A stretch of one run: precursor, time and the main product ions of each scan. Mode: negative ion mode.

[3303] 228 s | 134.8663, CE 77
99.9258, 17; 134.8656, 999

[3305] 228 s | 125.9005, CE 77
73.9418, 22; 81.2833, 21; 93.4859, 25; 122.5756, 23; 125.9000, 999

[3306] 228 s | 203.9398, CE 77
47.5166, 298; 57.3212, 313; 74.0724, 262; 106.0415, 999; 199.1880, 292

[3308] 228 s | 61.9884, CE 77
45.9936, 71; 61.9885, 999

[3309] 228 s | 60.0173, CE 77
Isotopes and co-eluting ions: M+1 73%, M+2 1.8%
59.9854, 8; 60.0173, 999

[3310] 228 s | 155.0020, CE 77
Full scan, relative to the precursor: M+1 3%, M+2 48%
43.8955, 866; 46.6392, 999; 61.8827, 936; 73.9661, 892; 115.0583, 946

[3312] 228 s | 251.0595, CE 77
65.9987, 45; 77.0590, 26; 92.0093, 25; 95.0896, 26; 108.0207, 81; 109.9345, 58; 133.0154, 35; 150.0184, 138; 151.0264, 999; 179.9222, 31; 207.9169, 84; 232.9400, 44

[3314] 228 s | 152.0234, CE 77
41.0515, 80; 41.9986, 791; 43.0019, 167; 65.9988, 103; 67.0024, 103; 108.0203, 485; 109.0244, 999

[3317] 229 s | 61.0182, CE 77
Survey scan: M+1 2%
61.0182, 999

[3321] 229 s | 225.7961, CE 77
51.9774, 50; 65.0939, 46; 83.9106, 52; 109.0762, 40; 123.9026, 198; 125.9000, 999; 127.8980, 238; 225.7957, 142

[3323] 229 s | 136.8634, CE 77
53.0331, 22; 59.0140, 90; 60.9596, 23; 89.8863, 21; 92.9770, 59; 136.8631, 999

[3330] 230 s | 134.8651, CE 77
80.9380, 7; 99.9259, 18; 134.8656, 999

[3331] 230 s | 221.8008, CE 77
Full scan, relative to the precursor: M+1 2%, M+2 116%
70.9410, 22; 123.9023, 999; 221.8015, 120

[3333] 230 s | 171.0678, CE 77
148.9123, 699; 171.0682, 999

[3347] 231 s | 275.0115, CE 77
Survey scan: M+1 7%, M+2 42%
65.0149, 118; 74.4757, 87; 76.2255, 99; 106.0415, 999; 118.4955, 115; 125.4419, 101; 151.0268, 306

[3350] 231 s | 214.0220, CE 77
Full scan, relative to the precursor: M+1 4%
56.5353, 994; 70.2900, 999; 192.2608, 969

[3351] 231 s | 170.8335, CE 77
60.9923, 225; 89.0147, 230; 144.0569, 338; 170.8340, 999

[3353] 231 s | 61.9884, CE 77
45.9935, 70; 61.9885, 999

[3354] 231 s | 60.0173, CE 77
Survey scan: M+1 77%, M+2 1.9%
59.9854, 5; 60.0173, 999

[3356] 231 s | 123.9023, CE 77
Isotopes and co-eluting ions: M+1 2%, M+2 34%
41.0146, 130; 82.0299, 37; 82.0413, 81; 123.9023, 999

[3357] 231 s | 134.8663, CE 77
64.0264, 6; 99.9257, 14; 134.8656, 999

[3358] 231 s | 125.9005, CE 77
44.5428, 24; 45.0132, 24; 53.9829, 27; 79.6015, 27; 80.7484, 28; 120.6696, 28; 125.9000, 999

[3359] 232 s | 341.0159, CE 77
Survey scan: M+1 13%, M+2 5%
108.0213, 75; 120.9301, 59; 151.0263, 999

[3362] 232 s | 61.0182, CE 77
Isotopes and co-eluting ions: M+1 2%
61.0182, 999

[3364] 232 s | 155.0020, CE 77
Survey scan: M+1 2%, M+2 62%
44.0241, 999; 66.0100, 907

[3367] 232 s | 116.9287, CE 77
46.9301, 35; 59.0140, 136; 90.0099, 92; 99.9261, 425; 116.9281, 999

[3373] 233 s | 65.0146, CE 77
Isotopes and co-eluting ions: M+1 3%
62.5138, 10; 65.0146, 999

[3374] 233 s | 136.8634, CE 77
59.0138, 33; 85.9573, 14; 92.9771, 36; 126.8653, 12; 136.8630, 999

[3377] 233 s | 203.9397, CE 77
88.0723, 40; 106.0412, 999; 138.1832, 44; 166.1101, 46; 203.9401, 175

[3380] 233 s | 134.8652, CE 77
99.9262, 6; 134.8656, 999

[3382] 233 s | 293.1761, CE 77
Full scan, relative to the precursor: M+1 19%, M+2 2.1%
69.0950, 28; 71.0141, 62; 96.9597, 27; 136.0906, 33; 192.1164, 78; 193.1609, 69; 208.8970, 27; 220.1470, 561; 221.1551, 999; 221.1827, 47; 236.1058, 674; 236.1343, 49; 274.8800, 41; 293.1772, 30

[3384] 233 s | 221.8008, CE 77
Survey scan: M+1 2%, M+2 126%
123.9022, 999; 149.0206, 21; 221.8013, 134

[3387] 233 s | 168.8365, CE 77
42.4623, 260; 43.7802, 280; 51.0880, 292; 54.0725, 311; 142.8526, 319; 168.8368, 999

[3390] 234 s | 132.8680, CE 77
65.0147, 12; 106.0411, 7; 132.8681, 999

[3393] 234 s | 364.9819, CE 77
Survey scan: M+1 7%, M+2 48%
95.0607, 84; 114.9369, 89; 151.0265, 999; 239.9579, 460; 255.9548, 113; 321.9769, 414; 364.9819, 335

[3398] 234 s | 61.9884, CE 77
45.9935, 71; 61.9885, 999

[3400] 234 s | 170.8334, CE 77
60.0694, 153; 100.0635, 180; 170.8341, 999

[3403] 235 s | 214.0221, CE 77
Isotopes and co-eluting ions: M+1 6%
57.1111, 999; 67.4550, 989; 138.3438, 871; 162.5825, 911; 209.5866, 928

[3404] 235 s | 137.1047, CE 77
40.0251, 40; 59.0139, 165; 92.9771, 128; 137.1048, 999

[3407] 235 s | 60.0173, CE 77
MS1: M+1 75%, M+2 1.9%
59.9855, 7; 60.0173, 999

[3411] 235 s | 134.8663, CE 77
99.9261, 7; 134.8656, 999

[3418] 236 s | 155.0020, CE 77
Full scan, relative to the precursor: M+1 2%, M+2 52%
60.0446, 704; 66.0098, 999; 71.0486, 794; 132.8728, 713

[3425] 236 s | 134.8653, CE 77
134.8389, 5; 134.8442, 5; 134.8656, 999; 134.8929, 45; 135.0452, 7

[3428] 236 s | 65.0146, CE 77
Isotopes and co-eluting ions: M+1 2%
55.1740, 13; 65.0146, 999

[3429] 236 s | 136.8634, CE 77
59.0141, 51; 62.0018, 9; 88.1179, 8; 92.9772, 39; 128.9266, 10; 136.8630, 999

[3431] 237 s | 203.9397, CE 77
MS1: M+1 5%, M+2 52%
106.0413, 999; 158.0461, 38; 202.1312, 45; 203.9399, 161

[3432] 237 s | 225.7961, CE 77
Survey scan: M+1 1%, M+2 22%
123.9022, 227; 125.8999, 999; 127.8974, 260; 131.9951, 32; 225.7960, 192

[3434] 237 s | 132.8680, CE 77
65.0145, 7; 132.8681, 999

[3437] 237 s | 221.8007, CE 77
123.9023, 999; 221.8013, 119

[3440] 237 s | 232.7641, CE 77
132.8681, 833; 134.8656, 999; 154.9474, 76; 214.9154, 152; 232.7637, 107

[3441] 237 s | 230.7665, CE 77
51.5367, 34; 66.3652, 43; 89.3275, 38; 90.9931, 43; 121.5384, 42; 132.8681, 999; 161.2313, 46

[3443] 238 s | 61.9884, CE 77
45.9935, 61; 61.9885, 999

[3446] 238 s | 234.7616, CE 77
75.0305, 39; 132.8682, 155; 134.8657, 999; 136.8632, 485; 137.1045, 50; 177.0932, 48; 234.7626, 52

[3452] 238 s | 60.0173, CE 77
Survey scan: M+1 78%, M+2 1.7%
59.0140, 5; 59.9856, 5; 60.0173, 999

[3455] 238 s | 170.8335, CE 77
46.3960, 117; 72.2733, 114; 147.3348, 127; 170.8336, 999

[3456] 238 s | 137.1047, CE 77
59.0140, 187; 92.9771, 89; 137.1047, 999

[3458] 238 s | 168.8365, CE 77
99.0840, 163; 114.9315, 154; 116.8402, 141; 152.0621, 173; 168.8363, 999

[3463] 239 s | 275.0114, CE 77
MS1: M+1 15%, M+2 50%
65.0150, 135; 106.0413, 999; 238.8953, 143; 275.0119, 139

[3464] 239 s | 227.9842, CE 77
106.0412, 999; 125.9001, 251; 127.8977, 226; 183.9941, 54

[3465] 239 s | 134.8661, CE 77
134.8381, 10; 134.8656, 999; 134.8931, 37

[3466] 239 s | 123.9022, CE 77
41.0146, 217; 65.0148, 38; 82.0300, 90; 82.0413, 138; 123.9023, 999

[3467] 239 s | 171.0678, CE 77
144.0577, 461; 171.0679, 999

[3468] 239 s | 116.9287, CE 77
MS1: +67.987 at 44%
59.0140, 152; 79.8842, 40; 99.9261, 392; 116.9287, 999

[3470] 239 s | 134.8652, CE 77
134.8394, 8; 134.8656, 999; 134.8928, 39

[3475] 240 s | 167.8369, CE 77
42.2249, 102; 43.6770, 99; 46.8057, 91; 53.9587, 107; 57.5651, 101; 67.4759, 97; 89.6781, 91; 132.8681, 999; 167.8371, 199

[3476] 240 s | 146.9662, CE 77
41.0144, 52; 61.9885, 999; 71.0505, 71; 81.0775, 48

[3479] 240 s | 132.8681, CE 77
65.0146, 13; 132.8681, 999

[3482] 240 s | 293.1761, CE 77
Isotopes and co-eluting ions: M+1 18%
71.0142, 46; 92.1129, 25; 106.0416, 44; 148.0531, 31; 192.1162, 86; 193.1606, 29; 194.9740, 73; 220.1476, 533; 221.1548, 999; 236.1054, 549; 241.1527, 27; 268.8158, 27; 274.8815, 51

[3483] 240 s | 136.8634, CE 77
48.9989, 12; 59.0140, 65; 92.9772, 27; 114.8864, 15; 131.9988, 12; 136.8630, 999

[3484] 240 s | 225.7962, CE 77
65.9570, 29; 112.1218, 28; 123.9022, 248; 125.9001, 999; 127.8975, 275; 187.8643, 30; 225.7964, 133

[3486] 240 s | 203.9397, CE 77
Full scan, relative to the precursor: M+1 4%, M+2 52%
65.0148, 36; 106.0413, 999; 125.9003, 61; 203.9395, 167

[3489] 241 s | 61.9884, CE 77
45.9935, 83; 61.9885, 999

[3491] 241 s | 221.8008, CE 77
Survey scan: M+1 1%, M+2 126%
123.9023, 999; 221.8009, 144

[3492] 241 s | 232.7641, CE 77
132.8680, 724; 134.8656, 999; 214.9138, 215; 232.7642, 65

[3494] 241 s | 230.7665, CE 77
65.5987, 30; 72.8005, 34; 74.4950, 32; 75.0501, 31; 94.7012, 33; 122.4216, 33; 132.8681, 999; 136.6635, 34

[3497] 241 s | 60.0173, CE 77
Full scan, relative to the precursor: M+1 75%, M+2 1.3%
59.9855, 14; 60.0173, 999

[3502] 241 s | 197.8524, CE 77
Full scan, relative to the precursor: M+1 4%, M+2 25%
61.9885, 999; 127.0590, 72; 149.9789, 76; 185.8420, 75

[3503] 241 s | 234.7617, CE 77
59.0141, 45; 132.8683, 176; 134.8655, 999; 136.8630, 477; 171.9397, 46; 234.7607, 100

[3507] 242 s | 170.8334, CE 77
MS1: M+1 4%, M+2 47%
67.0104, 71; 85.9134, 65; 132.0401, 72; 170.8334, 999

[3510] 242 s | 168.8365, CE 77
65.4758, 112; 79.0900, 101; 114.4656, 105; 152.0614, 129; 168.8364, 999

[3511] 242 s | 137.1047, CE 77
59.0140, 137; 92.9773, 99; 99.9257, 29; 137.1048, 999

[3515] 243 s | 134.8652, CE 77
134.8657, 999; 134.8928, 45

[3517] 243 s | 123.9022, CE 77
41.0146, 308; 47.9270, 22; 82.0300, 95; 82.0412, 227; 123.9024, 999

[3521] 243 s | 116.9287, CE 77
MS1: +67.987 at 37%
59.0140, 121; 76.9472, 34; 99.9261, 451; 116.9287, 999

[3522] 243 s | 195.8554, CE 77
47.0144, 91; 61.9886, 999; 69.9138, 98; 93.1087, 84; 107.0370, 127; 107.0451, 213; 169.0515, 100; 177.8946, 111

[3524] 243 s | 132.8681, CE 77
65.0147, 6; 132.8681, 999

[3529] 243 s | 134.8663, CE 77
99.9252, 5; 134.8656, 999

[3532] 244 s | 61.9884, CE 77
45.9935, 70; 61.9885, 999

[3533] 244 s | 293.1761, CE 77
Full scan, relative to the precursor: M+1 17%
55.9364, 24; 71.0138, 50; 106.0416, 102; 123.9027, 28; 156.0152, 25; 192.1171, 81; 193.1616, 28; 194.9742, 113; 218.0942, 29; 220.1473, 486; 221.1550, 999; 236.1056, 542; 236.1345, 43; 274.8829, 29

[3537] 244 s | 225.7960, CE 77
80.0650, 40; 123.9020, 241; 125.9001, 999; 127.8980, 196; 225.7964, 157

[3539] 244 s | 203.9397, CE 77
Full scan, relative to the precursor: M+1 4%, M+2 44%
65.0159, 41; 106.0413, 999; 121.9801, 35; 123.9017, 50; 125.8994, 51; 203.9396, 186

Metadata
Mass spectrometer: Thermo Orbitrap Exploris 240
Run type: pooled QC
Run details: material: Bacterial cells
Data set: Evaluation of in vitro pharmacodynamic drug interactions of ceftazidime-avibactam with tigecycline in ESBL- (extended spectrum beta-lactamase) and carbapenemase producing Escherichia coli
